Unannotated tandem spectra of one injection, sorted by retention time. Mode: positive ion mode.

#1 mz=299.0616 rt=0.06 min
large [25-100%]: 268.9972,285.0283
small [0-25%]: 59.9418,73.0474,82.9900,91.0576,125.8886,222.8153,256.7682,283.0500

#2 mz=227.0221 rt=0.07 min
large [25-100%]: 85.1019,85.9368,129.0938,224.1184

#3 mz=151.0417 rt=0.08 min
large [25-100%]: 73.0475,75.0441,81.0702,91.0575,93.0544,95.0858,109.0648,109.1012,123.0805,151.0417
small [0-25%]: 67.0548,93.0371,95.0339,105.0705,135.0102

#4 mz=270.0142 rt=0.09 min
large [25-100%]: 73.0471,75.0435,91.0573,92.0569,255.9611,267.9975

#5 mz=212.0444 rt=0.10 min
large [25-100%]: 199.0346,212.0466

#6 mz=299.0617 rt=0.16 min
large [25-100%]: 285.0298
small [0-25%]: 50.0569,91.0577,283.0510

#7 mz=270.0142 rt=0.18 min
large [25-100%]: 73.0470,74.0463,93.0543,219.8486,267.9970
small [0-25%]: 75.0439,185.7840,219.8687,231.9963

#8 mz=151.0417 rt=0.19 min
large [25-100%]: 75.0442,93.0545,95.0858,151.0418
small [0-25%]: 73.0474,75.0271,77.0239,81.0705,91.0577,123.0810

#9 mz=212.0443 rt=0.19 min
large [25-100%]: 51.0696,100.0737,212.0467

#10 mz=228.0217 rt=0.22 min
large [25-100%]: 63.9823,153.9290,224.2455

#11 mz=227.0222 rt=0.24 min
large [25-100%]: 85.9337,107.0887,171.8802,224.2426

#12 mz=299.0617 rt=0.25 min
large [25-100%]: 268.9975,285.0288
small [0-25%]: 62.9225,73.0473,91.0578,224.2470,278.1389,283.0479

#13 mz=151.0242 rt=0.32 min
large [25-100%]: 67.0549,81.0702,87.0920,90.9477,95.0496,95.0854,105.0697,109.0651,109.1014,117.9661,123.0802,123.1175,128.0196,151.0250
small [0-25%]: 75.0264,89.8998

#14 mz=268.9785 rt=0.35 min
large [25-100%]: 268.9779
small [0-25%]: 61.0554,193.7692,238.7448,266.9981

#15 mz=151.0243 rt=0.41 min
large [25-100%]: 81.0705,95.0857,105.0702,109.0654,109.1016,123.0806,151.0243
small [0-25%]: 75.0439,95.0495,107.0858,117.9659

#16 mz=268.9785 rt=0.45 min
large [25-100%]: 268.9779
small [0-25%]: 58.3586,60.0519,65.3353,67.2904,110.6474,126.3860,146.1976,223.5350,224.3973,266.3968

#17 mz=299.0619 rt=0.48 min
large [25-100%]: 299.0620
small [0-25%]: 174.9565,281.0527,283.0293,285.0300

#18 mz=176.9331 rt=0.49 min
large [25-100%]: 59.0498,107.0860,119.0862,128.9510,130.9809,131.0859,146.9622,159.1167,166.9469,167.0551,171.9956,176.9330

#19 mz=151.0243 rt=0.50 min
large [25-100%]: 81.0707,95.0861,105.0705,109.0650,109.1017,117.9667,123.0807,133.0651,151.0245
small [0-25%]: 67.0548,75.0268,95.0499,133.1011

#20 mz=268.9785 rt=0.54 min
large [25-100%]: 268.9781
small [0-25%]: 87.0920,164.0916,164.9921,253.9549,266.9978

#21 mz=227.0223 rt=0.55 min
large [25-100%]: 227.0212
small [0-25%]: 69.0017,69.0704,83.0859,86.0971,163.0164,210.9910,216.8915

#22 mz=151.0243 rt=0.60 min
large [25-100%]: 95.0859,105.0706,109.0655,123.0809,151.0245
small [0-25%]: 67.0548,81.0706,109.1019,117.9666,140.9831

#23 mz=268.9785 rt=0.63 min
large [25-100%]: 268.9783
small [0-25%]: 112.9250,144.0780,266.9978

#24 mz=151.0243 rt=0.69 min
large [25-100%]: 95.0858,123.0804,151.0241
small [0-25%]: 67.0549,71.0846,81.0703,95.0494,105.0695,109.0649,128.0194

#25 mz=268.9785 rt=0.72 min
large [25-100%]: 268.9781
small [0-25%]: 73.0466,76.0602,174.9272,224.2507,233.2143,254.9622,266.9987

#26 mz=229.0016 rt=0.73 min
large [25-100%]: 229.0010
small [0-25%]: 71.0969,71.9537,168.0568,190.9847

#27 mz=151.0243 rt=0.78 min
large [25-100%]: 100.0247,105.0036,118.0353,128.0194,146.0300
small [0-25%]: 67.0547,68.9828,73.0472,82.0143,86.9932,93.9588,95.0859,105.0704,109.0649,110.0091,117.9661,123.0141,123.0803,140.9814,151.0240

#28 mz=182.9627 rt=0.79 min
large [25-100%]: 134.9990,153.0095,162.9939
small [0-25%]: 56.0321,68.9828,86.0093,86.9931,97.9692,98.9781,104.0197,105.0036,105.0340,113.9637,116.9885,122.0300,126.9732,131.9749,140.9832,141.9588,144.9831,155.9748,160.0820,172.9786,177.9562,178.0923

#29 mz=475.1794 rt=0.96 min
large [25-100%]: 60.0815,127.0326,186.1060,230.0957
small [0-25%]: 86.0972,115.0329,118.0864,143.0276,169.0669,184.0904,202.1008,216.7723,246.0910,303.3174

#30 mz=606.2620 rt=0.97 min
large [25-100%]: 196.0829,240.1091
small [0-25%]: 96.0445,101.0601,126.0551,154.0730,164.0569,165.0646,166.0723,168.0881,178.0717,179.0801,180.0879,195.0744,204.0885,222.0986,264.1311

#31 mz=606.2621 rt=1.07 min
large [25-100%]: 196.0832,240.1090
small [0-25%]: 97.9238,146.8497,165.0650,166.0721,168.0881,180.0885,216.9720,222.0989,251.1656,303.3117,303.3444,389.7623,452.3601

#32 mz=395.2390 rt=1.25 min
large [25-100%]: 74.0970
small [0-25%]: 54.0213,57.0706,84.0671,120.0657,160.0860,160.0992,303.3186

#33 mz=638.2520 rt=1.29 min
large [25-100%]: 156.0515,254.0884,272.0990
small [0-25%]: 85.0291,86.0356,99.0442,129.0408,141.0554,145.0497,153.0429,168.0772,180.0515,182.0683,192.0507,193.0720,196.0464,210.0620,236.0782,272.0648,340.1067,475.9135

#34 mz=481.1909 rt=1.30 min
large [25-100%]: 449.1629,463.1783,481.1883
small [0-25%]: 126.0550,138.0549,285.2116,375.1278,389.1429

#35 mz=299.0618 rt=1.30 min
large [25-100%]: 299.0619
small [0-25%]: 58.0459,73.0474,84.9065,107.1365,124.0014,214.9609,281.0488,283.0300,285.0296

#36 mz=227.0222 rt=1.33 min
large [25-100%]: 227.0189
small [0-25%]: 55.0549,71.0861,113.1452,158.1520,217.9772,218.0031

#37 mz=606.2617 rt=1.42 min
large [25-100%]: 196.0828,240.1089
small [0-25%]: 101.0600,154.0724,164.0564,165.0645,166.0723,168.0880,178.0724,179.0801,180.0880,195.0747,204.0880,222.0984

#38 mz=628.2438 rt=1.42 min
large [25-100%]: 218.0649,262.0913,628.2435
small [0-25%]: 188.0540,223.7596,226.8885,244.0808,262.1208,308.9180,368.6884,389.1448,407.1526,463.1789,489.1974,614.4885

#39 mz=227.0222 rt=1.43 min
large [25-100%]: 227.0213
small [0-25%]: 86.0968,141.0047,210.9912,218.0033

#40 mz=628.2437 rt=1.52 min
large [25-100%]: 218.0648,262.0911,628.2433
small [0-25%]: 99.0443,157.0554,188.0541,213.0732,216.0477,217.0571,218.0403,244.0814,287.1120,303.3167,303.3495,389.1437,407.1540,424.1440,435.1621,463.1785,489.1936

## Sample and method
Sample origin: Nostoc punctiforme PCC 73102
Instrument: Q Exactive HF
Preparation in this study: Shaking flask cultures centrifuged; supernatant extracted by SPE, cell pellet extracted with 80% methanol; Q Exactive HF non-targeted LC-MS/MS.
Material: cell pellet
Extract: 80% methanol
Setting: shaking flask culture
Dataset: Non-targeted metabolomics with extracts of 20 cyanobacterial strains - contribution to microbeMASST
Tags: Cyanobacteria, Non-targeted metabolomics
